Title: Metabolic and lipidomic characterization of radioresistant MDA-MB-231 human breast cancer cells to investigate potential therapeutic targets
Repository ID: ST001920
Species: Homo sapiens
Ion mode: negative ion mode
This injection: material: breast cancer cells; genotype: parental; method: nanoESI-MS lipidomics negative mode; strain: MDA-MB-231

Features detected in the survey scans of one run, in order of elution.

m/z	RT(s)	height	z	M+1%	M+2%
832.2	61	3.0e3	-	-	-
617.8	61	3.0e3	-	-	-
1012.5	61	2.9e3	-	-	-
507.0	61	2.9e3	-	-	-
621.2	61	2.5e3	-	-	-
773.7	61	2.4e3	-	-	-
844.4	61	3.6e3	-	-	-
630.9	61	3.1e3	-	-	-
762.6	61	3.0e3	-	-	-
596.8	61	2.7e3	-	-	-
634.1	61	2.4e3	-	-	-
836.6	61	4.5e3	-	-	-
595.8	61	4.1e3	-	-	-
792.5	61	3.4e3	-	-	-
783.6	61	3.1e3	-	-	-
613.8	61	3.5e3	-	-	-
632.4	61	3.0e3	-	-	-
1040.2	61	2.9e3	-	-	-
749.6	61	2.9e3	-	-	-
619.3	61	2.7e3	-	-	-
568.4	61	6.0e3	-	-	-
789.3	61	5.9e3	-	-	-
588.9	61	5.1e3	-	-	-
606.7	61	4.8e3	-	-	-
888.7	61	4.0e3	-	-	-
631.0	61	3.4e3	-	-	-
581.4	61	2.8e3	-	-	-
774.8	61	2.8e3	-	-	-
821.5	61	2.6e3	-	-	-
1068.3	61	2.5e3	-	-	-
578.1	61	6.2e3	-	-	-
595.1	61	5.5e3	-	-	-
590.2	61	4.0e3	-	-	-
745.5	61	2.5e3	-	-	-
818.4	61	6.1e3	-	-	-
775.6	61	4.3e3	-	-	-
804.4	61	3.0e3	-	-	-
764.3	61	2.7e3	-	-	-
721.6	61	2.5e3	-	-	-
758.0	61	4.8e3	-	-	-
